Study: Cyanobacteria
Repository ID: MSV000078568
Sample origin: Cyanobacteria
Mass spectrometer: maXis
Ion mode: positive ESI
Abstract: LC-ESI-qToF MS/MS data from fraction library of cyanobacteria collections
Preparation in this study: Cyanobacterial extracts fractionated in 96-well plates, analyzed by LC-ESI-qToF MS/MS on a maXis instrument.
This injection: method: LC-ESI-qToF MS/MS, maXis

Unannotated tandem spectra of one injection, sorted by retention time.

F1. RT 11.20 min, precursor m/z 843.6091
	842.0803[25]
	841.7742[27]
	841.6992[31]
	841.6263[43]
	841.5707[61]
	840.5562[28]
	702.8506[33]
	635.8798[26]
	601.4009[24]
	566.8727[28]
	494.5546[33]
	438.5046[45]
	435.2348[31]
	389.2450[25]
	285.1881[26]
	265.9595[34]
	227.2024[47]
	226.9506[100]

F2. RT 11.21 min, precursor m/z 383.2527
	381.2189[8]
	358.2387[6]
	345.2223[9]
	344.2184[30]
	343.2179[28]
	342.2192[100]
	317.2087[9]
	315.2077[10]
	259.1444[10]
	247.1401[6]
	231.1122[11]
	203.0859[6]
	200.0403[6]
	189.0700[6]
	186.0346[6]
	161.0369[6]
	151.1879[6]
	91.9186[6]

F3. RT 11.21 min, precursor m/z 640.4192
	638.6918[65]
	621.3760[49]
	586.3941[61]
	573.8345[63]
	569.3144[68]
	514.2218[49]
	479.3631[54]
	401.9320[72]
	333.2110[67]
	301.1704[48]
	294.9402[49]
	265.9632[75]
	260.0453[52]
	239.0472[53]
	226.9530[100]
	158.9624[69]
	122.0948[49]
	108.0773[86]

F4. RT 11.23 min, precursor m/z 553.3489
	551.8256[3]
	551.6315[6]
	551.3498[28]
	550.6283[5]
	520.3109[2]
	499.2802[11]
	498.2826[21]
	497.2766[100]
	477.2917[2]
	442.2169[4]
	441.2131[18]
	331.1674[3]
	282.3186[3]
	279.0608[2]
	171.0562[3]
	169.0189[3]
	158.9601[4]
	103.0587[3]

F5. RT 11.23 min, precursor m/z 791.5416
	749.5508[58]
	747.5300[48]
	655.2611[36]
	592.8225[56]
	535.2886[100]
	524.8241[45]
	522.5850[36]
	428.2916[36]
	395.2647[35]
	362.9407[53]
	354.8830[41]
	280.1747[34]
	265.9606[59]
	257.0948[57]
	226.9492[62]
	219.1778[39]
	205.0912[35]
	179.1118[35]

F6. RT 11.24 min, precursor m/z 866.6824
	866.6790[28]
	822.6166[26]
	821.6097[94]
	803.6011[29]
	731.5622[17]
	714.5565[24]
	713.5457[22]
	660.7751[16]
	594.2730[41]
	593.2723[100]
	592.2661[68]
	533.2501[38]
	438.4987[23]
	391.3196[17]
	373.3047[22]
	320.8597[20]
	226.9487[39]
	158.9621[19]

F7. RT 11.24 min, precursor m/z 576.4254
	574.5251[10]
	573.8366[15]
	573.3967[12]
	521.4283[9]
	521.3574[38]
	520.3538[83]
	476.2981[25]
	475.2957[60]
	419.2389[18]
	371.8562[9]
	364.1735[29]
	363.1685[100]
	308.1096[19]
	307.1096[30]
	301.1771[10]
	284.2872[12]
	251.0464[25]
	109.0160[10]

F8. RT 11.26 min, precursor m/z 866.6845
	823.6140[22]
	822.6192[30]
	821.6104[61]
	803.5919[27]
	785.5728[12]
	751.5752[15]
	731.5572[22]
	713.5496[23]
	677.5467[15]
	634.8764[13]
	594.2787[28]
	593.2780[100]
	592.2639[53]
	533.2620[22]
	388.8453[15]
	226.9509[56]
	169.1203[18]
	158.9605[35]

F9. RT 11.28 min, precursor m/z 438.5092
	434.1431[43]
	412.6845[47]
	381.9246[54]
	380.4296[50]
	371.8209[47]
	325.1545[43]
	315.1548[77]
	304.9760[46]
	302.0683[48]
	301.1718[60]
	298.2339[48]
	284.2894[100]
	270.9705[44]
	236.9897[48]
	214.2480[52]
	192.9871[48]
	187.0555[45]
	158.9598[67]

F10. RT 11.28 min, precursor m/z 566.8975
	565.3307[18]
	564.7968[16]
	563.3503[17]
	563.2606[19]
	549.3560[16]
	522.5530[20]
	521.3545[15]
	430.9116[26]
	368.3672[17]
	362.9238[100]
	311.1678[25]
	310.3069[15]
	294.9350[21]
	260.9863[16]
	226.9502[61]
	224.8862[15]
	158.9611[40]
	90.9737[15]

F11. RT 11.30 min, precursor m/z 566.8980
	565.3369[12]
	564.2495[10]
	563.3635[19]
	548.5766[13]
	522.8882[12]
	522.5615[14]
	498.8933[10]
	492.5436[18]
	431.9114[10]
	430.9113[49]
	362.9246[44]
	362.8649[10]
	294.9374[17]
	269.1459[11]
	226.9502[100]
	205.8101[12]
	159.9654[23]
	158.9619[47]

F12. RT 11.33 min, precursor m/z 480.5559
	478.2307[57]
	476.8017[19]
	463.4842[21]
	446.7933[21]
	442.7218[19]
	442.2943[24]
	441.2913[100]
	364.9617[24]
	307.1901[23]
	280.9966[19]
	260.2453[19]
	257.2582[39]
	257.0731[19]
	254.2820[23]
	228.2637[20]
	220.8759[19]
	149.0231[19]
	111.1127[19]
